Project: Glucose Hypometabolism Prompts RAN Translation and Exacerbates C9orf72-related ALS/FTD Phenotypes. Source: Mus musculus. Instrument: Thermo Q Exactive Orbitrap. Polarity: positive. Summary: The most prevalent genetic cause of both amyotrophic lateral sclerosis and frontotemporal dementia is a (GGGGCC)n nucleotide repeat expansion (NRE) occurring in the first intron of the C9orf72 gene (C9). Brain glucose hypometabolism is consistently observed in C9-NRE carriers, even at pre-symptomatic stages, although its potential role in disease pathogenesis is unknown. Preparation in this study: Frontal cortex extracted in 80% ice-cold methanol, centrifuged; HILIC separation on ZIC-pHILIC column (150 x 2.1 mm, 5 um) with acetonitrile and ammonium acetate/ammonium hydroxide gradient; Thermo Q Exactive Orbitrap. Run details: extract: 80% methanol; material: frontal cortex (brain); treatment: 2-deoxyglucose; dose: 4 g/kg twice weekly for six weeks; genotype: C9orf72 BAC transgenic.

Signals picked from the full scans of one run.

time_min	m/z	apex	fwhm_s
9.67	154.058	3.4e6	20
9.67	136.047	8.6e5	19
9.67	787.421	6.2e5	8
9.67	394.214	6.0e5	11
9.69	263.158	5.3e5	10
9.71	132.072	5.5e6	8
9.71	132.083	2.5e6	27
9.73	132.067	1.1e6	19
9.75	83.060	3.2e6	14
9.75	132.084	1.4e6	28
9.75	132.092	8.3e5	7
9.75	132.061	7.3e5	13
9.77	114.066	9.0e6	53
9.79	90.055	8.6e6	7
9.79	129.065	6.9e6	16
9.79	123.055	1.1e6	34
9.81	230.095	1.8e6	13
9.81	190.129	6.4e5	23
9.83	120.065	7.0e6	6
9.83	276.143	1.7e6	11
9.83	217.129	1.1e6	13
9.83	361.163	6.8e5	12
9.83	343.163	5.7e5	30
9.85	131.081	5.4e5	13
9.87	90.055	1.2e7	11
9.87	132.102	5.5e5	6
9.89	114.091	1.2e6	13
9.94	262.127	5.9e5	10
9.96	163.132	3.8e6	135
9.98	146.092	5.7e6	12
10.02	189.123	4.9e5	14
10.04	163.132	3.5e6	35
10.06	123.055	1.0e6	10
10.08	247.057	1.3e6	10
10.08	118.086	1.3e6	9
10.10	104.070	1.3e7	4
10.10	144.982	1.3e6	16
10.10	146.980	5.4e5	17
10.12	156.076	1.1e7	21
10.12	248.112	1.5e6	10
10.12	248.171	1.1e6	19
10.14	128.017	5.1e5	4
10.16	176.102	5.6e6	11
10.16	169.058	1.6e6	10
10.20	90.055	2.2e6	10
10.20	104.066	1.1e6	6
10.22	128.070	3.7e6	6
10.22	293.144	9.1e5	14
10.24	84.044	1.6e6	6
10.26	87.044	1.5e7	12
10.26	126.017	1.3e6	7
10.26	101.071	1.3e6	14
10.26	108.011	6.1e5	6
10.28	147.076	3.0e8	14
10.28	130.049	7.7e7	8
10.28	167.048	2.0e7	7
10.28	128.017	9.4e6	7
10.28	171.076	8.8e6	14
10.28	104.066	1.5e6	8
10.28	272.090	1.4e6	11
10.28	126.016	1.3e6	8
10.30	148.073	2.3e6	14
10.30	104.074	1.8e6	14
10.30	84.044	1.6e6	9
10.30	397.104	5.7e5	11
10.32	87.044	1.8e7	11
10.32	127.025	5.0e6	14
10.32	522.118	3.3e6	9
10.32	479.113	1.8e6	11
10.32	647.132	1.1e6	9
10.32	604.127	1.0e6	8
10.32	772.146	6.6e5	8
10.32	500.167	5.9e5	9
10.32	130.044	5.3e5	12
10.34	104.070	2.5e8	14
10.34	126.021	2.3e8	14
10.34	167.048	2.3e7	8
10.34	251.035	1.8e7	11
10.34	86.060	1.6e7	15
10.34	128.070	4.8e6	11
10.34	376.050	2.9e6	9
10.34	229.084	2.6e6	11
10.34	127.021	1.9e6	13
10.34	501.064	1.6e6	9
10.34	105.067	9.8e5	18
10.34	127.018	8.7e5	13
10.34	108.011	7.7e5	8
10.34	626.078	7.0e5	8
10.34	518.090	5.6e5	9
10.36	143.048	1.1e7	14
10.36	148.003	1.1e6	21
10.36	315.157	5.1e5	38
10.44	104.074	1.2e6	19
10.44	147.071	8.1e5	5
10.44	118.061	6.9e5	4
10.46	87.044	1.1e7	5
10.46	86.060	1.0e7	12
10.46	310.112	2.2e6	11
10.46	114.091	1.2e6	32
10.46	144.982	9.2e5	10
